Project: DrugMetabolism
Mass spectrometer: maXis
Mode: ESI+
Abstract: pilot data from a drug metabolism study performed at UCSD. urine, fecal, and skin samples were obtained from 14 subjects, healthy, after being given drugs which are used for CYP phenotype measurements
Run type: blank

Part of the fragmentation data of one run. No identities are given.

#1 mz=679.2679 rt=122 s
337.1064   318; 338.1071   102; 365.1354   999; 366.1413   180; 447.5222   36; 539.5505   39; 580.1633   37; 596.9149   31

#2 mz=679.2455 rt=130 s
166.0804   31; 318.2082   34; 337.1023   590; 338.1097   119; 365.1349   999; 366.1419   175; 368.1657   34; 449.3736   35; 504.8529   32

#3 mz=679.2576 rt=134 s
337.1024   353; 338.1138   74; 348.1219   33; 365.1368   999; 366.1338   250; 368.1699   61; 389.2384   31; 443.0688   33; 482.4075   36; 484.9523   35; 497.0892   32; 552.9478   39; 604.5078   30; 612.6757   35

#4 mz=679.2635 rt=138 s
246.0132   31; 300.1929   33; 315.0310   35; 337.1038   387; 338.1108   156; 365.1357   999; 365.2247   47; 365.9258   33; 366.1396   316; 367.1386   65; 396.9832   36; 462.9056   51; 498.6541   42; 518.9647   41; 522.8918   40; 616.2297   35

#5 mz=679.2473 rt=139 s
336.1022   31; 337.1041   496; 338.1081   56; 365.1368   999; 366.1398   162; 409.0509   31; 427.5188   32; 511.2783   38; 622.0230   38

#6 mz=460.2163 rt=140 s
149.0090   54; 202.1043   154; 213.0064   47; 239.0385   61; 240.9728   47; 260.1071   90; 261.1139   97; 283.0288   61; 285.0197   43; 291.0953   61; 295.0465   43; 314.0540   43; 332.9076   52; 347.1070   47; 361.4269   70; 369.0579   113; 384.9877   47; 387.2695   52; 391.8647   45; 398.8887   50; 399.0926   59; 404.1539   66; 407.0221   54; 413.0330   59; 416.3117   61; 417.0856   106; 447.2669   61; 460.2164   999

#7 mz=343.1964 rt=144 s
77.0357   46; 105.0290   139; 123.0784   50; 143.0917   131; 149.0561   34; 162.9050   50; 163.0491   46; 163.0732   999; 164.0787   73; 197.0274   34; 202.1065   327; 215.1228   65; 219.9586   54; 228.1213   40; 228.1434   42; 243.1464   164; 244.9499   32; 256.9429   48; 257.9619   77; 258.1727   38; 266.0079   34; 267.0133   57; 271.0229   36; 283.0281   36; 290.1216   36; 292.9018   52; 321.0266   40; 327.2840   46

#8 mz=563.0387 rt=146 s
156.0082   61; 271.0290   109; 293.0135   999; 294.0142   79; 295.0086   120; 311.0256   56

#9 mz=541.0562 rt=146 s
156.0086   235; 271.0316   999; 272.0344   157; 273.0287   64

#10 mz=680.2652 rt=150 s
337.1038   402; 338.1087   122; 365.1373   999; 366.1375   128; 367.1416   68; 571.9186   38

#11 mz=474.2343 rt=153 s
124.0455   56; 159.0266   80; 159.0636   112; 206.1384   112; 216.1204   709; 216.1484   86; 217.1274   62; 234.0751   83; 248.0975   74; 261.1032   92; 282.9094   86; 283.0261   56; 295.0446   50; 299.1514   68; 304.9746   62; 315.9881   50; 338.9202   83; 352.0326   59; 354.2172   62; 365.9099   62; 378.9792   56; 399.1214   50; 410.9964   68; 434.0899   65; 435.0564   65; 448.1043   100; 454.5413   56; 474.2337   999

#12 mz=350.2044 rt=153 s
102.0863   53; 105.0304   50; 127.0708   63; 140.1312   74; 143.0883   60; 161.0680   60; 162.0737   68; 176.0917   76; 202.1094   208; 203.1154   55; 216.0376   47; 216.1229   208; 227.1369   60; 228.9821   50; 243.1411   110; 244.1460   89; 245.1402   60; 250.1534   999; 284.1842   84; 299.9901   76; 303.0286   50; 312.1845   68; 314.0482   50; 324.2199   131; 325.2266   60; 338.2137   55; 348.1086   58; 350.2061   673

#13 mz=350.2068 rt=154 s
81.0646   46; 99.0375   46; 105.0258   37; 127.0337   39; 143.0908   404; 144.0918   57; 145.0458   107; 176.0874   53; 184.9846   40; 202.1056   393; 206.9922   48; 215.0104   40; 216.1228   215; 217.1244   44; 226.0373   39; 228.1262   97; 231.1411   39; 243.1496   175; 250.1538   579; 264.0786   61; 278.8808   48; 291.2010   61; 295.1166   44; 295.1566   50; 298.1966   40; 335.9064   39; 346.2458   46; 350.2072   999

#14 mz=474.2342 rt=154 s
123.1116   200; 176.0829   57; 216.1233   155; 216.9652   52; 220.0806   62; 242.1387   49; 243.1430   54; 253.1456   52; 260.1121   550; 261.1107   187; 262.1161   123; 267.0498   52; 267.1575   163; 281.0495   52; 307.8842   57; 324.6739   67; 334.8752   59; 342.1944   39; 353.0509   39; 355.8087   69; 370.1260   59; 377.0193   74; 381.9201   54; 384.9949   52; 386.0457   59; 417.0703   54; 435.0569   39; 474.2341   999

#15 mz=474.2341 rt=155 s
139.0738   100; 158.9800   86; 159.0628   83; 216.1188   86; 260.1140   334; 261.0964   69; 261.1244   79; 263.1193   65; 263.3139   83; 263.9130   79; 271.0311   62; 272.0651   76; 286.9006   79; 307.0411   72; 309.0941   62; 327.0247   93; 337.1011   179; 341.0882   65; 342.1951   76; 358.9944   117; 363.1522   62; 368.6685   79; 400.1163   69; 403.1500   72; 435.8513   83; 456.7801   65; 468.0475   65; 474.2365   999

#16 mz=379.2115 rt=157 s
123.1178   115; 131.0005   46; 143.0901   131; 145.0478   42; 156.1085   41; 167.0360   46; 195.1221   94; 216.1062   46; 216.1270   81; 227.1416   39; 243.0620   41; 245.8999   39; 246.1467   35; 250.1530   180; 260.1145   219; 262.1133   58; 270.7074   41; 272.1491   504; 272.2142   41; 273.1582   60; 291.1689   57; 305.0243   64; 313.1982   85; 327.1080   41; 336.0172   67; 348.1270   57; 377.2412   55; 379.2093   999

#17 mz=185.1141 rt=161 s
81.0639   55; 90.9415   76; 116.9901   76; 121.0946   107; 121.9436   69; 127.0883   55; 130.1254   93; 139.9626   69; 144.0480   93; 144.9916   110; 145.1009   72; 160.9575   83; 160.9711   148; 163.1086   200; 163.9395   76; 164.1190   79; 167.1043   69; 168.9381   62; 170.0553   79; 176.1310   114; 179.9767   76; 181.1131   65; 181.9557   93; 185.1147   999

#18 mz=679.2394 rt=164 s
337.1044   445; 365.1364   999; 366.1418   170; 367.1486   45

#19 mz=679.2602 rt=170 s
337.1039   537; 338.1042   57; 365.1364   999; 366.1382   149; 367.1374   63

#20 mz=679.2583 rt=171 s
337.1051   511; 338.1086   186; 365.1344   999; 366.1380   283; 367.1426   73; 388.0213   32; 455.1062   34; 591.8585   35; 662.2062   31

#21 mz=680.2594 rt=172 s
337.1030   613; 338.1100   67; 365.1353   999; 366.1431   226; 367.1412   61; 622.0180   34

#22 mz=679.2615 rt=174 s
314.9314   32; 335.0133   32; 337.1039   707; 338.0980   66; 365.1358   999; 366.1378   136; 485.1170   34

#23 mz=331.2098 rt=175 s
105.0298   139; 142.9522   33; 143.0908   106; 149.0569   999; 150.0630   40; 150.9630   40; 162.0730   42; 168.9924   42; 173.0657   44; 178.9985   49; 190.1233   49; 197.0096   44; 242.0458   46; 250.1539   75; 251.0257   39; 257.1617   66; 283.0251   46; 283.0808   51; 292.0320   64; 296.0024   55; 309.0505   49; 329.1929   48; 331.2077   550

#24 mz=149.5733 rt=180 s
105.0309   999; 128.0126   221; 147.0698   288

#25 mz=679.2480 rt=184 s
337.0587   37; 337.1051   457; 338.1133   122; 339.1126   45; 365.1380   999; 366.1363   175; 367.1423   84

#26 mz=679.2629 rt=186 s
337.1050   520; 338.1085   84; 365.1363   999; 366.1361   253; 367.1335   35; 473.4665   31; 595.9742   41

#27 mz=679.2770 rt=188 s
337.1046   390; 338.1063   109; 365.1356   999; 366.1425   160

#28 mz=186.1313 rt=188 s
75.0229   86; 97.0603   93; 112.0240   86; 121.0651   166; 128.9473   111; 135.0785   55; 145.0940   66; 145.9254   76; 148.9893   62; 152.0393   90; 159.9692   104; 161.9586   66; 162.9471   66; 163.1122   999; 163.8233   62; 164.0529   114; 164.9832   124; 167.0200   83; 174.9861   66; 181.1237   124; 181.9351   69; 186.1315   194

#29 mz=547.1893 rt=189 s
233.0804   211; 265.0431   41; 337.1060   999; 338.1072   330; 404.0869   35

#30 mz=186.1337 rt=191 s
75.0163   50; 75.0280   48; 79.0113   46; 83.0801   66; 114.9587   46; 115.9611   58; 127.0905   42; 133.0491   64; 136.9482   33; 141.9898   52; 144.9904   44; 145.1011   211; 153.0952   46; 156.1419   46; 163.1126   999; 164.1249   60; 164.9810   31; 169.1192   39; 181.0383   62; 181.1203   189; 181.9503   42

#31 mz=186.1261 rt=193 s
75.0184   96; 83.0841   73; 105.0297   179; 107.0503   282; 115.9631   110; 120.9743   60; 125.0111   76; 127.0915   262; 132.9591   100; 133.0945   80; 145.0962   173; 148.9613   53; 149.0094   76; 152.0573   143; 158.1144   76; 158.1396   70; 159.9691   73; 163.1115   999; 164.1076   166; 176.0231   56; 177.9624   90; 178.9966   83; 181.1263   309; 186.1288   282

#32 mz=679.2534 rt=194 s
337.1057   483; 338.1081   98; 339.1113   42; 365.1373   999; 366.1386   219; 371.0854   32

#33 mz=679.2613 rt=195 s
337.1077   408; 337.1472   42; 338.1181   67; 365.1346   999; 365.1847   33; 366.1429   165; 610.1044   37

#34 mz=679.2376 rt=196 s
337.1051   425; 338.1087   107; 339.1071   57; 365.0643   37; 365.1358   999; 366.1411   227; 367.1436   36; 368.1394   37; 623.0145   31

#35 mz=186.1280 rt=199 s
79.0140   200; 83.0810   81; 84.9633   57; 89.0369   170; 93.0309   123; 99.0614   63; 105.0277   78; 107.0471   66; 121.0636   54; 127.0867   203; 128.9508   141; 132.9655   84; 141.0921   57; 145.1036   266; 157.9792   90; 159.0453   108; 161.9429   60; 161.9647   72; 162.0062   84; 163.1137   999; 163.9427   176; 164.1158   317; 165.1082   75; 166.0874   87; 181.0867   72; 181.1203   368; 186.1304   389

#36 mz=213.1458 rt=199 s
140.0071   66; 149.0230   61; 150.0616   208; 152.0432   81; 157.1231   79; 159.0963   58; 160.0828   43; 171.0685   71; 195.0975   41; 195.9315   58; 213.1447   999

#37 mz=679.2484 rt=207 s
337.1039   509; 338.1122   139; 365.1349   999; 365.1881   37; 366.1376   270

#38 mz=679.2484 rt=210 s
337.1053   517; 338.1115   133; 339.1112   54; 350.9921   35; 365.1380   999; 366.1366   235; 367.1319   34; 404.7542   32; 523.1542   30; 587.0399   32; 587.1171   37

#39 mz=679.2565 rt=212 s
115.9645   32; 221.0296   41; 246.8452   38; 337.1023   557; 337.1468   30; 338.1101   71; 339.1089   30; 365.1361   999; 366.1393   219; 367.1427   30; 407.0138   33; 450.1649   32; 488.0382   32; 493.6022   32; 512.9313   32; 545.9113   34; 571.2532   32; 622.0609   57; 640.2702   36

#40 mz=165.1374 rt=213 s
82.0623   473; 84.9508   79; 96.0756   215; 97.1026   76; 100.0208   53; 105.0321   50; 106.0329   71; 111.1129   549; 114.0883   68; 121.0962   62; 122.0936   50; 123.1016   59; 138.0631   76; 138.1262   999; 143.9933   62; 150.0706   135; 161.0798   79; 165.1353   188

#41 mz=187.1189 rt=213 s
105.0290   52; 107.9459   55; 116.9902   61; 118.9357   52; 121.0639   58; 131.0028   104; 136.9473   86; 144.9185   82; 144.9852   79; 145.9208   49; 146.9553   150; 147.0315   98; 159.9646   79; 163.1142   205; 163.9391   162; 164.1174   61; 164.9853   61; 167.9172   61; 168.0531   89; 173.9630   98; 178.0367   98; 181.1238   79; 181.9551   98; 181.9756   61; 184.1849   52; 185.0232   58; 187.1204   999

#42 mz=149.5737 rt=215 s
105.0296   999; 106.0486   229; 147.0824   173

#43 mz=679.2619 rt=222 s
337.1044   377; 338.1065   97; 365.1370   999; 365.1838   55; 366.1420   244

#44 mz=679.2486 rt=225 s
314.0159   32; 337.1020   475; 338.1117   158; 365.1351   999; 366.1382   194; 367.1390   37; 602.0032   32

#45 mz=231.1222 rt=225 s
105.0302   384; 121.0919   577; 149.0102   864; 160.9920   538; 166.0657   999; 185.0641   423; 208.9780   480; 209.0543   519; 224.1020   692; 228.0163   384

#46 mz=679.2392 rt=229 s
323.8831   31; 337.1030   468; 338.0977   58; 338.1342   42; 365.1369   999; 366.1383   323; 367.1447   53; 556.1119   38; 643.0428   36

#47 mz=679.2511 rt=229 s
337.1030   490; 338.1052   182; 365.1352   999; 366.1422   186; 367.1480   38

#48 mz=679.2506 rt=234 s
337.0569   32; 337.1048   585; 338.1104   131; 365.1347   999; 366.1367   246

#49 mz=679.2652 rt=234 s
337.1052   647; 338.1081   109; 339.1161   37; 365.1378   999; 366.1415   253

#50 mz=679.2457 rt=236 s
337.1036   482; 338.1079   216; 339.1054   41; 365.1363   999; 366.1437   315; 367.1520   33; 400.9657   31; 411.2208   41; 463.4855   36; 497.5221   32; 622.0234   31

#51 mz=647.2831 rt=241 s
337.1045   604; 338.0436   32; 338.1117   38; 437.1938   999; 438.1989   330; 439.2038   41; 644.0097   39
